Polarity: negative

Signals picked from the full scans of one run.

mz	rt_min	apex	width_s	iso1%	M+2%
449.659	18.82	2.6e1	8	-	-
401.706	18.82	2.1e1	6	-	-
406.691	18.82	1.9e1	9	-	-
321.752	18.82	1.6e1	16	-	-
577.548	18.82	1.4e1	8	-	-
624.551	18.82	1.0e1	7	-	-
394.813	18.84	2.7e1	19	-	-
402.699	18.84	2.0e1	14	-	-
828.411	18.84	1.7e1	11	-	-
273.782	18.84	1.6e1	6	-	-
388.810	18.86	2.0e1	7	-	-
644.574	18.86	1.4e1	7	-	-
375.706	18.86	1.2e1	5	-	-
101.963	18.86	1.0e1	12	-	-
272.778	18.88	1.7e1	5	-	-
575.557	18.88	1.7e1	9	-	-
214.818	18.88	1.6e1	13	-	-
146.891	18.91	3.5e1	16	-	-
368.714	18.91	2.1e1	16	-	-
526.676	18.91	1.7e1	10	-	-
391.813	18.93	2.5e1	14	-	-
218.822	18.93	2.0e1	22	-	-
342.849	18.93	1.2e1	7	-	-
247.928	18.94	3.0e1	53	-	-
289.771	18.94	1.9e1	16	-	-
583.571	18.94	1.6e1	9	-	-
187.879	18.94	1.3e1	4	-	-
393.819	18.96	2.0e1	8	-	-
188.880	18.96	1.8e1	26	-	-
270.787	18.96	1.6e1	26	-	-
754.465	18.98	1.7e1	8	-	-
240.854	19.00	3.0e1	11	-	-
202.888	19.00	2.4e1	14	-	-
449.665	19.00	2.4e1	9	-	-
432.661	19.00	2.3e1	14	-	-
531.673	19.00	2.1e1	10	-	-
488.657	19.00	2.0e1	5	-	-
507.602	19.00	1.8e1	9	-	-
435.631	19.00	1.8e1	8	-	-
592.549	19.00	1.7e1	7	-	-
102.933	19.00	1.7e1	12	-	-
296.789	19.00	1.6e1	9	-	-
544.573	19.00	1.0e1	8	-	-
733.494	19.01	1.6e1	6	-	-
299.777	19.03	3.3e1	20	-	-
511.599	19.03	2.7e1	10	-	-
166.885	19.03	1.8e1	13	-	-
274.789	19.03	1.8e1	7	-	-
361.709	19.05	3.5e1	8	-	-
190.878	19.05	2.0e1	13	-	-
584.595	19.05	1.9e1	5	-	-
764.530	19.05	1.7e1	8	-	-
632.532	19.05	1.1e1	10	-	-
448.665	19.06	3.3e1	9	-	-
396.812	19.06	2.3e1	7	-	-
356.711	19.06	1.9e1	5	-	-
146.929	19.06	1.6e1	8	-	-
237.863	19.06	1.4e1	10	-	-
375.698	19.08	2.4e1	9	-	-
447.666	19.08	2.2e1	13	-	-
506.599	19.10	2.8e1	8	-	-
359.707	19.11	3.2e1	38	-	-
417.672	19.11	2.0e1	18	-	-
184.883	19.11	1.5e1	7	-	-
260.812	19.11	1.4e1	10	-	-
443.668	19.11	1.2e1	8	-	-
604.537	19.11	1.1e1	8	-	-
240.859	19.13	3.0e1	4	-	-
276.782	19.13	1.8e1	15	-	-
507.592	19.13	1.7e1	11	-	-
441.652	19.15	1.6e1	7	-	-
401.791	19.15	1.3e1	10	-	-
456.659	19.17	1.6e1	7	-	-
163.885	19.18	1.8e1	19	-	-
188.881	19.18	1.5e1	10	-	-
403.701	19.18	1.1e1	10	-	-
360.702	19.20	2.6e1	5	-	-
527.698	19.20	1.9e1	7	-	-
510.609	19.20	1.7e1	11	-	-
452.659	19.22	2.7e1	16	-	-
190.881	19.22	2.0e1	10	-	-
673.554	19.22	2.0e1	5	-	-
101.962	19.22	1.3e1	12	-	-
448.657	19.25	3.5e1	10	-	-
366.712	19.25	3.0e1	13	-	-
270.854	19.25	2.4e1	20	-	-
450.656	19.25	2.0e1	7	-	-
244.852	19.25	1.7e1	8	-	-
671.540	19.27	2.3e1	9	-	-
396.811	19.27	2.1e1	9	-	-
374.687	19.27	1.3e1	11	-	-
394.816	19.28	2.8e1	22	-	-
709.520	19.28	1.4e1	6	-	-
444.664	19.30	2.7e1	10	-	-
507.612	19.32	3.0e1	7	-	-
190.883	19.34	2.4e1	7	-	-
272.785	19.34	1.7e1	11	-	-
564.694	19.34	1.6e1	5	-	-
505.692	19.34	1.3e1	6	-	-
746.483	19.34	1.2e1	9	-	-
312.775	19.35	2.6e1	9	-	-
148.895	19.35	2.4e1	8	-	-
394.808	19.35	2.1e1	7	-	-
390.819	19.35	1.7e1	10	-	-
449.736	19.35	1.7e1	18	-	-
271.784	19.37	1.2e1	10	-	-
238.857	19.39	2.1e1	13	-	-
234.866	19.40	1.2e1	6	-	-
593.539	19.44	1.6e1	6	-	-
